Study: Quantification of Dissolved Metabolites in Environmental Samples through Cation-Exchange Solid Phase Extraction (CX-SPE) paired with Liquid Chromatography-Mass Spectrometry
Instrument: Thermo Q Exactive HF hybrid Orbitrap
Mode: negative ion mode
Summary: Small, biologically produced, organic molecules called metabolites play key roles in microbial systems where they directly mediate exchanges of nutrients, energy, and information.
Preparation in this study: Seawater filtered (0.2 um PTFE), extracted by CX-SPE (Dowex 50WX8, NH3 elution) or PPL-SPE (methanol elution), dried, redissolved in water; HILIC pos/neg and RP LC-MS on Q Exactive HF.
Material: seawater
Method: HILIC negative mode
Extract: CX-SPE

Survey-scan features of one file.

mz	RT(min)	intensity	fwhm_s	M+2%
211.931	9.23	7.3e4	9	-
226.010	9.23	6.8e4	11	-
171.831	9.23	6.1e4	7	-
188.101	9.23	4.6e4	11	-
96.969	9.24	3.1e5	9	-
196.065	9.24	1.9e5	13	-
209.934	9.24	1.4e5	10	-
167.836	9.24	1.3e5	7	-
169.833	9.24	1.2e5	8	-
98.966	9.24	1.1e5	11	-
76.958	9.24	4.5e4	8	-
132.867	9.26	1.6e5	13	-
135.029	9.26	1.3e5	19	-
134.894	9.26	9.5e4	10	-
94.924	9.26	9.2e4	8	-
120.019	9.26	6.1e4	26	-
212.929	9.26	4.9e4	8	-
287.912	9.27	8.5e4	13	-
93.044	9.27	8.3e4	5	-
364.890	9.27	7.7e4	10	-
74.961	9.27	7.5e4	14	-
61.027	9.27	6.1e4	15	-
136.862	9.27	5.1e4	11	-
149.986	9.27	4.9e4	19	-
187.097	9.29	3.5e5	25	-
93.008	9.29	1.7e5	23	-
95.984	9.29	5.3e4	10	-
112.039	9.29	4.2e4	32	-
224.998	9.29	4.1e4	18	-
177.981	9.30	2.5e5	10	-
257.939	9.30	1.1e5	11	-
114.055	9.32	4.3e4	11	-
140.071	9.33	1.7e5	176	-
115.029	9.33	4.4e4	20	-
172.070	9.33	4.2e4	7	-
61.001	9.35	2.9e5	4	-
132.029	9.35	2.0e5	9	-
212.134	9.35	5.0e4	9	-
110.975	9.37	1.6e5	8	-
121.099	9.37	1.5e5	10	-
215.010	9.37	4.7e4	24	-
237.089	9.40	5.8e4	27	-
151.062	9.40	5.2e4	26	-
82.960	9.40	4.6e4	78	-
242.999	9.43	4.5e4	10	-
61.017	9.43	4.5e4	11	-
61.027	9.45	4.6e4	17	-
379.961	9.46	1.4e5	18	-
198.013	9.46	7.5e4	12	-
180.002	9.46	5.8e4	8	-
374.964	9.46	4.1e4	14	-
339.031	9.48	1.7e5	8	-
372.969	9.48	1.1e5	16	-
194.971	9.48	8.0e4	9	-
143.009	9.48	4.8e4	13	-
140.009	9.48	4.8e4	14	-
156.066	9.48	4.2e4	51	-
128.009	9.51	1.1e5	14	-
61.016	9.51	5.6e4	5	-
61.996	9.52	3.1e5	14	-
210.059	9.52	2.0e5	25	-
99.044	9.52	7.3e4	24	-
158.016	9.52	5.1e4	25	-
109.999	9.54	8.2e4	12	-
171.041	9.54	4.7e4	18	-
243.008	9.55	1.7e5	11	-
94.997	9.55	5.0e4	8	-
112.014	9.55	4.6e4	40	-
207.050	9.55	4.4e4	28	-
177.078	9.57	2.0e5	16	-
90.009	9.57	2.0e5	10	-
121.040	9.57	1.7e5	10	-
92.049	9.57	1.4e5	185	-
216.089	9.57	1.4e5	7	-
69.008	9.57	1.1e5	14	-
200.094	9.57	1.1e5	12	-
119.060	9.57	1.0e5	12	-
119.024	9.57	9.7e4	19	-
160.062	9.57	9.3e4	8	-
212.018	9.57	6.9e4	36	-
137.046	9.57	6.4e4	19	-
79.029	9.57	5.3e4	15	-
200.057	9.57	4.9e4	11	-
227.105	9.57	4.8e4	8	-
122.024	9.57	4.7e4	7	-
93.019	9.57	4.7e4	8	-
146.045	9.57	4.6e4	23	-
255.100	9.57	4.4e4	14	-
162.030	9.57	4.1e4	26	-
149.082	9.57	4.1e4	8	-
158.054	9.57	4.1e4	13	-
167.053	9.59	1.3e5	15	-
199.073	9.59	5.4e4	10	-
211.074	9.59	4.8e4	18	-
126.030	9.59	4.6e4	45	-
179.034	9.60	3.0e5	11	-
147.067	9.60	2.7e5	11	-
122.035	9.62	3.6e5	11	-
66.009	9.62	3.3e5	8	-
111.055	9.62	3.0e5	9	-
108.019	9.62	2.3e5	8	-
96.056	9.62	2.1e5	18	-
149.046	9.62	2.0e5	8	-
172.062	9.62	1.8e5	8	-
134.071	9.62	1.7e5	9	-
111.019	9.62	1.6e5	39	-
108.056	9.62	1.6e5	15	-
202.073	9.62	1.5e5	7	-
190.073	9.62	1.4e5	16	-
135.067	9.62	1.4e5	8	-
161.083	9.62	1.3e5	7	-
141.000	9.62	1.3e5	142	-
146.035	9.62	1.3e5	11	-
135.055	9.62	1.1e5	8	-
162.078	9.62	1.1e5	7	-
94.004	9.62	1.0e5	9	-
98.035	9.62	1.0e5	8	-
146.054	9.62	9.8e4	6	-
133.059	9.62	9.4e4	16	-
76.003	9.62	8.8e4	9	-
188.057	9.62	8.7e4	7	-
123.019	9.62	8.6e4	8	-
164.082	9.62	8.5e4	8	-
120.019	9.62	7.9e4	9	-
204.089	9.62	7.8e4	7	-
230.105	9.62	7.1e4	14	-
158.035	9.62	7.1e4	9	-
122.071	9.62	7.0e4	12	-
172.070	9.62	6.9e4	5	-
271.004	9.62	6.9e4	17	-
61.017	9.62	6.8e4	10	-
84.027	9.62	6.3e4	19	-
159.030	9.62	6.3e4	18	-
115.014	9.62	6.1e4	10	-
100.003	9.62	5.5e4	54	-
97.003	9.62	5.4e4	37	-
148.062	9.62	5.3e4	12	-
151.051	9.62	5.3e4	23	-
116.034	9.62	5.1e4	14	-
119.048	9.62	4.8e4	11	-
223.073	9.62	4.5e4	6	-
94.040	9.62	4.5e4	9	-
125.071	9.62	4.5e4	19	-
84.044	9.62	4.4e4	24	-
241.085	9.62	4.1e4	9	-
135.044	9.63	1.1e5	13	-
212.131	9.63	6.4e4	7	-
241.977	9.65	1.9e5	14	-
182.993	9.65	1.2e5	14	-
166.976	9.65	4.3e4	12	-
143.034	9.66	1.8e5	22	-
94.996	9.66	6.1e4	98	-
166.022	9.68	5.5e4	43	-
132.039	9.68	4.1e4	9	-
118.014	9.74	2.7e5	9	-
160.051	9.74	1.2e5	4	-
191.056	9.74	8.5e4	20	-
158.072	9.74	8.2e4	8	-
212.018	9.74	7.4e4	18	-
123.067	9.74	5.1e4	12	-
90.970	9.74	4.7e4	25	-
166.014	9.74	4.7e4	46	-
61.001	9.76	3.0e5	8	-
215.997	9.77	7.3e4	14	-
212.133	9.77	6.3e4	8	-
138.981	9.79	3.1e5	9	-
61.027	9.79	6.5e4	36	-
127.025	9.81	2.7e5	8	-
121.954	9.81	1.0e5	11	-
216.992	9.81	7.8e4	11	-
227.084	9.81	4.6e4	10	-
366.035	9.81	4.1e4	9	-
144.029	9.84	4.8e4	9	-
157.086	9.84	4.8e4	34	-
167.053	9.85	1.1e5	11	-
183.983	9.85	5.8e4	12	-
108.044	9.87	4.8e4	13	-
128.009	9.87	4.2e4	9	-
149.054	9.87	4.1e4	12	-
537.213	9.88	4.8e4	71	-
152.034	9.90	4.4e4	15	-
148.062	9.90	4.1e4	22	-
87.019	9.92	2.7e5	9	-
227.086	9.92	6.6e4	41	-
182.047	9.92	5.5e4	7	-
114.935	9.95	1.5e5	12	-
196.054	9.95	4.9e4	16	-
161.020	9.95	4.4e4	9	-
229.029	9.96	7.1e4	23	-
204.913	9.96	4.8e4	11	-
184.001	9.96	4.4e4	15	-
189.041	9.98	5.1e4	7	-
199.062	9.98	4.3e4	62	-
177.991	10.01	8.9e4	14	-
210.008	10.01	8.6e4	10	-
122.035	10.06	3.0e5	5	-
114.935	10.06	1.3e5	12	-
89.013	10.06	1.1e5	4	-
243.100	10.06	8.1e4	9	-
176.082	10.06	6.3e4	25	-
